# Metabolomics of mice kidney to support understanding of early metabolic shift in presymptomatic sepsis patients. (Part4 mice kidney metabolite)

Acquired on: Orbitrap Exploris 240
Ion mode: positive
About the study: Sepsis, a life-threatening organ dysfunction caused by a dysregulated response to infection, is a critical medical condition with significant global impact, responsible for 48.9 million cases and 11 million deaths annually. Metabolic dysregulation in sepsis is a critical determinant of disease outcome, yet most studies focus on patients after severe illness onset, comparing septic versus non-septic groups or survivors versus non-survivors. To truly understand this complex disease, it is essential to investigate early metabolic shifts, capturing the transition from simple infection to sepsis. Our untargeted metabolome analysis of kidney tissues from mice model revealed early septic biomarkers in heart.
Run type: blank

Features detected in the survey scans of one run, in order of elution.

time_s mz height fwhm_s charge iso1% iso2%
380 201.112 4.6e4 12 - - -
380 237.221 2.8e4 76 - - -
380 138.128 2.5e4 7 - - -
381 211.094 7.1e4 14 - - -
381 230.139 2.4e4 8 - - -
382 239.137 2.7e5 3 - - -
382 418.265 2.6e5 4 1 19 -
382 172.133 1.6e5 4 - - -
382 112.112 5.5e4 4 - - -
382 342.170 5.3e4 3 - - -
382 401.238 4.7e4 4 - - -
382 140.107 3.5e4 5 - - -
382 163.123 2.4e4 30 - - -
382 182.009 2.4e4 60 - - -
382 225.110 1.3e5 53 - - -
382 287.081 9.0e4 3 - - -
382 127.039 2.6e4 6 - - -
383 253.164 4.6e5 3 - - -
383 416.213 3.2e5 3 - - -
383 188.152 2.1e5 3 - - -
383 270.191 5.6e4 3 - - -
383 163.039 3.5e4 6 - - -
383 112.076 2.6e4 61 - - -
383 109.076 2.5e4 25 - - -
383 331.889 2.4e4 16 - - -
384 102.091 1.3e5 35 - - -
384 283.213 1.0e5 3 - - -
384 181.086 5.2e4 6 - - -
384 128.131 5.0e4 3 - - -
384 124.039 3.3e4 75 - - -
384 216.123 3.2e4 23 - - -
384 210.112 2.8e4 10 - - -
384 197.128 8.6e4 3 - - -
384 237.133 5.8e4 3 - - -
384 168.138 2.4e4 6 - - -
385 278.233 1.4e5 4 - - -
385 211.144 9.1e4 5 - - -
385 252.144 5.5e4 78 - - -
385 246.206 5.3e4 4 - - -
385 448.276 2.7e4 3 - - -
385 239.089 2.6e4 22 - - -
386 207.099 6.8e4 3 - - -
386 298.186 2.8e4 3 - - -
386 129.055 1.8e5 4 - - -
386 279.134 1.5e5 3 - - -
386 374.239 1.4e5 4 - - -
386 72.044 6.4e4 176 - - -
387 512.300 2.8e5 3 3 91 -
387 767.947 9.9e4 3 2 102 -
387 234.134 3.0e4 26 - - -
387 117.102 2.8e4 4 - - -
388 156.102 2.0e5 3 - - -
388 462.291 1.2e5 4 - - -
388 298.097 1.1e5 3 - - -
388 174.112 7.9e4 3 - - -
388 188.128 5.9e4 4 - - -
388 122.060 4.4e4 6 - - -
388 129.102 2.7e4 4 - - -
388 138.091 2.6e4 16 - - -
389 460.239 1.9e5 3 - - -
389 159.113 4.4e4 80 - - -
389 202.180 3.5e4 76 - - -
389 386.780 2.9e4 71 - - -
389 158.117 2.0e5 6 - - -
389 328.197 1.9e5 3 - - -
389 180.099 1.5e5 4 - - -
389 222.149 1.3e5 5 - - -
389 191.154 3.7e4 37 - - -
389 206.139 3.6e4 5 - - -
389 130.123 3.0e4 7 - - -
390 218.139 7.8e4 3 - - -
390 179.128 7.2e4 9 - - -
390 752.734 6.6e4 3 - - -
390 212.126 6.0e4 5 - - -
390 125.060 4.7e4 29 - - -
390 177.139 2.6e4 18 - - -
391 209.165 5.6e4 3 - - -
391 190.159 5.3e4 20 - - -
391 145.086 5.1e4 8 - - -
391 185.080 4.6e4 12 - - -
391 188.143 3.3e4 21 - - -
391 97.040 2.9e4 68 - - -
391 121.065 2.4e4 13 - - -
391 446.260 4.6e5 3 1 20 -
391 191.128 7.8e4 6 - - -
392 673.358 3.7e5 3 2 70 -
392 297.191 1.7e5 3 - - -
392 314.217 1.7e5 3 - - -
392 99.044 1.5e5 6 - - -
392 160.133 9.9e4 4 - - -
392 114.128 6.5e4 3 - - -
392 182.116 6.3e4 4 - - -
392 365.106 3.4e4 55 - - -
392 162.128 3.3e4 37 - - -
392 110.060 2.8e4 19 - - -
392 138.055 2.3e4 8 - - -
393 787.912 3.6e5 3 2 83 -
393 418.265 2.0e5 3 - - -
393 195.088 2.0e5 3 - - -
393 217.107 9.0e4 4 - - -
